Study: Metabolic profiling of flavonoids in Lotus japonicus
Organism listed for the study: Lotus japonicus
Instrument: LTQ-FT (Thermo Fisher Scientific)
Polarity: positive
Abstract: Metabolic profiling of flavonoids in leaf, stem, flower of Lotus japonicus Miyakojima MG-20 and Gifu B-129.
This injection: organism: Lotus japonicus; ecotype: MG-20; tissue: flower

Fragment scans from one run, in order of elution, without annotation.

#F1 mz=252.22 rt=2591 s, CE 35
m/z|relative abundance
114.93|3
174.14|3
175.16|4
207.10|100
208.19|10
211.10|3
233.02|3
234.35|2

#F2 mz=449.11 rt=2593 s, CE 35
m/z|relative abundance
303.13|10
317.13|100
318.14|4

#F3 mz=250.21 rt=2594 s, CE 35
m/z|relative abundance
101.05|7
114.96|28
116.00|3
117.04|13
173.00|100
174.13|16
175.04|7
230.96|6

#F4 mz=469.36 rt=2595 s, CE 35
m/z|relative abundance
220.08|47
235.25|16
305.21|9
324.91|24
338.94|100
349.10|7
380.21|10
387.22|8
402.12|10
425.24|7
427.37|7
450.27|7
451.29|9
458.75|9

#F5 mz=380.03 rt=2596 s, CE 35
m/z|relative abundance
309.98|19
310.95|43
311.93|100
312.98|12

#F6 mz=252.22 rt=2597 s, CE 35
m/z|relative abundance
173.05|3
174.08|3
175.12|6
195.07|3
207.07|100
208.19|10
235.14|4

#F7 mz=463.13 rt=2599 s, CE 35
m/z|relative abundance
317.16|100
318.03|4

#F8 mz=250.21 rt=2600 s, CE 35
m/z|relative abundance
101.00|6
114.99|31
116.16|3
117.00|12
132.98|2
172.98|100
173.98|10
175.02|7
231.03|6

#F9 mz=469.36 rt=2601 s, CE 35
m/z|relative abundance
220.03|90
235.23|80
306.19|15
325.11|56
338.99|100
395.36|17
423.04|13
425.12|13
427.19|15
432.18|17
449.99|34
451.16|43
452.13|13
453.06|19

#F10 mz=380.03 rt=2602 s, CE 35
m/z|relative abundance
309.96|22
310.96|43
311.95|100
312.94|12

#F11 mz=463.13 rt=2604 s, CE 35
m/z|relative abundance
317.11|100
318.06|3

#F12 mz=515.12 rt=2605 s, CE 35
m/z|relative abundance
184.97|6
351.30|3
353.05|100
354.15|12
395.10|2
425.18|8
495.31|8
496.65|3
500.14|31
501.28|6

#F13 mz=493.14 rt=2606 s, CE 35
m/z|relative abundance
257.17|85
258.25|18
329.07|38
330.13|100
331.12|28
396.96|19
417.69|66
419.07|18
474.15|30
475.11|37
476.98|35
478.05|87
482.12|19
483.22|20

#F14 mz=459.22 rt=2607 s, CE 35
m/z|relative abundance
133.15|2
135.18|7
175.19|13
193.14|12
211.13|100
397.11|9
423.05|29
440.38|3
441.02|9

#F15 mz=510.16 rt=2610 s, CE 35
m/z|relative abundance
285.31|4
331.16|100
478.15|8
489.09|6
491.33|3
492.50|23

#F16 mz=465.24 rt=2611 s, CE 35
m/z|relative abundance
285.12|20
302.26|7
303.11|100
304.06|5
317.11|39
318.16|85
319.13|20
447.09|82

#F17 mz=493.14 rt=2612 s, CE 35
m/z|relative abundance
257.16|42
327.09|24
328.07|26
331.19|76
332.24|42
397.10|27
447.24|39
474.02|30
475.27|52
476.08|40
477.02|44
477.97|100
478.98|26
482.44|43

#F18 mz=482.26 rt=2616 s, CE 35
m/z|relative abundance
285.13|13
301.11|16
302.17|25
303.18|9
319.15|4
401.20|5
437.29|16
438.27|3
439.96|21
440.98|3
442.09|10
447.12|100
463.50|4
464.84|69

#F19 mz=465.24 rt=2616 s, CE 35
m/z|relative abundance
285.13|22
302.25|4
303.18|43
304.14|3
318.21|3
447.10|100

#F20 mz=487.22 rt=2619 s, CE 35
m/z|relative abundance
259.22|2
325.13|11
326.05|2
443.25|100
444.20|24
469.23|7

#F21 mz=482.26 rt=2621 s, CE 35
m/z|relative abundance
285.33|18
301.15|26
302.17|47
303.17|10
319.11|7
401.30|17
437.29|7
439.97|42
440.94|8
441.96|18
447.16|100
457.62|5
464.20|18
464.91|53

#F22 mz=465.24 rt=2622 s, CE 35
m/z|relative abundance
285.22|21
302.41|6
303.15|100
304.15|8
317.45|3
318.15|2
333.20|2
447.08|94
449.78|2

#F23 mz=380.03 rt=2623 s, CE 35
m/z|relative abundance
309.90|14
310.94|45
311.91|100
313.02|13

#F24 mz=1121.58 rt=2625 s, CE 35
m/z|relative abundance
863.51|3
994.56|7
1037.59|4
1061.72|2
1065.65|100
1095.74|4
1105.68|21

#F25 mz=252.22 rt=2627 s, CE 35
m/z|relative abundance
147.09|6
174.16|4
175.06|7
195.10|4
197.12|3
207.00|100
208.10|10
211.05|3
230.07|56
230.86|6
235.17|3

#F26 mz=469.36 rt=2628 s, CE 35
m/z|relative abundance
235.17|100
306.10|20
309.14|24
325.03|52
387.09|32
423.17|28
425.07|25
427.06|30
429.15|24
449.99|49
451.04|61
452.10|33
453.10|25
454.27|22

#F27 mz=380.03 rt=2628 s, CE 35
m/z|relative abundance
309.99|16
311.10|48
311.99|100
313.00|10

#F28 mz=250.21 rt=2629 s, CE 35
m/z|relative abundance
100.99|6
114.98|34
115.98|2
117.01|14
133.03|3
173.03|100
174.02|12
174.99|7
231.01|7

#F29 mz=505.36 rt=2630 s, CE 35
m/z|relative abundance
271.14|100
342.15|38
372.84|23
381.04|23
423.02|21
445.00|24
458.11|51
459.26|87
460.24|47
472.34|45
482.38|39
486.23|49
487.05|69
488.00|48

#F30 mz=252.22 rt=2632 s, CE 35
m/z|relative abundance
172.94|4
173.92|4
175.07|8
195.10|3
207.10|100
208.18|9
230.22|8
233.12|2
235.33|2
